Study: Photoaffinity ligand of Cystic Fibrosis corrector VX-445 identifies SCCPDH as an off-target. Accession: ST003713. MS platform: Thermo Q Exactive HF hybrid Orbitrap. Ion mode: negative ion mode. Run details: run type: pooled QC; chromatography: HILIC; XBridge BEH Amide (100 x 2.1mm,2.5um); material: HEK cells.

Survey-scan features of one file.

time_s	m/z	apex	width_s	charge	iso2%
260	164.837	2.0e5	4	-	-
260	351.102	1.0e5	7	-	-
260	306.041	8.4e4	5	-	-
260	199.810	5.5e4	3	-	-
260	201.040	4.6e4	3	-	-
260	167.836	4.4e4	3	-	-
260	168.835	4.2e4	1	-	-
260	218.988	3.7e4	4	-	-
260	197.757	3.1e4	8	-	-
260	297.065	3.0e4	3	-	-
260	334.997	2.9e4	7	-	-
260	221.903	1.0e5	17	-	-
260	78.959	9.9e4	13	-	-
260	263.889	2.7e4	6	-	-
260	136.862	7.6e4	3	-	-
260	232.925	3.5e4	9	-	-
260	381.019	3.2e4	6	-	-
260	102.019	3.1e4	6	-	-
261	134.864	1.8e5	12	-	-
261	399.010	4.2e4	13	-	-
261	197.797	3.3e4	3	-	-
261	302.991	2.9e4	5	-	-
261	192.076	4.6e4	4	-	-
261	159.844	1.9e5	6	-	-
261	195.805	8.0e4	6	-	-
261	220.988	4.7e4	10	-	-
261	162.834	4.3e4	3	-	-
261	160.837	4.2e4	3	-	-
262	229.134	6.7e4	6	-	-
262	252.994	4.7e4	2	-	-
262	134.865	1.2e5	13	-	-
262	261.892	4.2e4	6	-	-
262	331.022	3.3e4	14	-	-
262	174.953	3.3e4	8	-	-
262	213.879	5.0e4	3	-	-
262	167.836	3.9e4	4	-	-
262	173.842	3.4e4	14	-	-
262	336.993	3.3e4	5	-	-
262	257.827	2.8e4	2	-	-
263	102.056	6.1e4	5	-	-
263	137.873	5.4e4	7	-	-
263	168.835	4.3e4	3	-	-
263	128.035	3.7e4	7	-	-
263	142.972	3.3e4	8	-	-
263	126.880	3.0e4	5	-	-
263	163.839	2.2e5	9	-	-
263	147.049	6.2e4	4	-	-
263	257.826	5.2e4	7	-	-
263	194.906	4.3e4	7	-	-
263	265.851	3.5e4	8	-	-
263	226.995	3.3e4	8	-	-
263	177.902	3.1e4	9	-	-
263	136.891	1.4e5	12	-	-
263	172.957	6.3e4	4	-	-
263	154.868	6.1e4	10	-	-
263	226.049	4.9e4	3	-	-
263	387.079	4.7e4	6	-	-
263	174.946	4.7e4	9	-	-
263	297.823	4.5e4	9	-	-
263	273.017	3.6e4	4	-	-
263	176.997	3.2e4	10	-	-
264	166.833	2.2e5	12	-	-
264	136.862	9.9e4	9	-	-
264	187.072	6.6e4	4	-	-
264	267.010	5.7e4	14	-	-
264	213.879	5.5e4	7	-	-
264	259.823	3.9e4	7	-	-
264	154.947	3.8e4	9	-	-
264	218.988	2.7e4	3	-	-
264	335.797	6.6e4	11	-	-
264	285.000	5.5e4	10	-	-
264	525.303	3.6e4	4	-	-
264	202.997	4.2e4	12	-	-
264	299.016	3.8e4	12	-	-
264	236.929	3.6e4	6	-	-
264	144.923	3.2e4	8	-	-
264	211.874	2.9e4	16	-	-
264	188.981	2.7e4	10	-	-
264	235.003	6.2e4	9	-	-
264	179.841	5.4e4	3	-	-
264	157.862	5.3e4	8	-	-
264	168.836	4.8e4	4	-	-
264	317.007	4.4e4	14	-	-
264	285.814	4.0e4	8	-	-
264	234.920	3.0e4	3	-	-
265	340.683	1.7e5	11	-	-
265	135.894	5.8e4	9	-	-
265	150.041	5.3e4	7	-	-
265	220.853	3.1e4	11	-	-
265	140.975	3.6e4	8	-	-
265	134.046	8.1e4	7	-	-
265	160.838	5.0e4	5	-	-
265	288.908	3.5e4	5	-	-
265	339.008	3.1e4	4	-	-
265	208.934	2.2e5	8	-	-
265	367.003	4.5e4	12	-	-
265	382.684	3.1e4	8	3	-
266	344.678	7.6e4	9	-	-
266	128.996	3.3e4	15	-	-
266	209.004	3.1e4	9	-	-
266	100.933	9.8e4	11	-	-
266	170.833	7.5e4	14	-	-
266	299.820	4.0e4	6	-	-
266	348.993	3.4e4	2	-	-
266	315.833	1.3e5	12	1	-
266	195.805	7.9e4	8	-	-
266	524.300	7.4e4	6	-	-
266	210.931	7.2e4	5	-	-
266	162.835	4.9e4	7	-	-
266	481.013	3.0e4	3	-	-
266	145.014	2.8e4	3	-	-
266	209.934	2.8e4	5	-	-
266	221.842	2.7e5	13	-	-
266	338.686	1.1e5	10	-	-
266	197.802	1.0e5	6	-	-
266	286.912	5.8e4	2	-	-
266	199.799	5.0e4	14	-	-
266	176.836	4.2e4	7	-	-
266	423.008	2.8e4	4	-	-
267	155.865	2.5e5	11	-	-
267	306.704	7.8e4	8	-	-
267	191.816	4.5e4	8	-	-
267	220.845	3.2e4	12	-	-
267	418.661	2.9e4	6	-	-
267	194.988	2.8e4	3	-	-
267	197.811	2.2e5	3	-	-
267	342.680	1.5e5	9	-	-
267	317.830	9.5e4	9	1	26
267	304.707	8.4e4	8	-	-
267	169.833	4.4e4	2	-	-
267	199.810	4.4e4	3	-	-
267	179.841	4.0e4	4	-	-
267	260.816	9.9e4	13	-	-
267	177.844	5.8e4	11	-	-
267	217.850	3.6e4	12	-	-
267	139.870	3.1e4	5	-	-
267	165.836	6.9e4	11	-	-
267	333.800	5.7e4	9	-	-
267	233.004	2.7e4	3	-	-
268	197.802	1.0e5	3	-	-
268	337.793	3.1e4	7	-	-
268	413.025	2.8e4	5	-	-
268	166.017	1.1e5	10	-	-
268	283.817	3.5e4	11	-	-
268	163.839	2.1e5	5	-	-
268	223.839	6.2e4	7	-	-
268	302.710	5.6e4	7	-	-
268	156.865	4.0e4	4	-	-
268	381.019	3.6e4	3	-	-
268	210.931	3.5e4	3	-	-
269	256.822	2.7e5	13	1	-
269	177.913	5.0e4	7	-	-
269	172.830	4.9e4	3	-	-
269	263.889	2.9e4	9	-	-
269	261.813	1.9e5	13	-	-
269	349.013	4.7e4	2	-	-
269	167.836	3.3e4	3	-	-
269	253.827	2.5e5	13	-	-
269	132.946	1.1e5	10	-	-
269	170.829	4.3e4	8	-	-
269	180.859	3.2e4	10	-	-
269	203.799	1.5e5	16	-	-
269	168.835	4.2e4	3	-	-
270	218.988	3.6e4	9	-	-
270	96.970	2.8e5	8	-	-
270	356.999	3.0e4	3	-	-
270	174.839	1.2e5	14	-	-
270	299.866	4.3e4	8	-	-
271	199.807	1.1e5	3	-	-
271	172.842	1.1e5	14	-	-
271	119.907	2.8e4	8	-	-
271	159.845	2.0e5	10	-	-
271	168.831	2.0e5	14	-	-
271	199.810	6.5e4	5	-	-
271	297.869	4.8e4	7	-	-
271	197.803	8.2e4	2	-	-
271	72.943	7.4e4	6	-	-
271	199.035	5.7e4	3	-	-
271	150.886	5.0e4	4	-	-
271	223.900	4.2e4	3	-	-
271	600.325	3.2e4	2	-	-
271	70.946	1.0e5	5	-	-
271	96.922	8.8e4	5	-	-
271	152.002	4.2e4	4	-	-
271	597.306	4.0e4	2	-	-
272	116.003	2.0e5	3	-	-
272	118.000	1.1e5	3	-	-
272	197.038	5.5e4	3	-	-
272	152.883	5.2e4	6	-	-
272	154.928	2.9e4	5	-	-
272	280.070	5.0e4	4	-	-
272	256.994	4.0e4	3	-	-
272	199.811	3.3e4	6	-	-
272	278.073	3.2e4	3	-	-
272	165.843	2.8e4	4	-	-
272	127.869	2.6e5	4	-	-
272	209.833	2.3e5	3	-	-
272	181.837	1.9e5	3	-	-
272	163.846	6.8e4	3	-	-
272	161.849	6.7e4	4	-	-
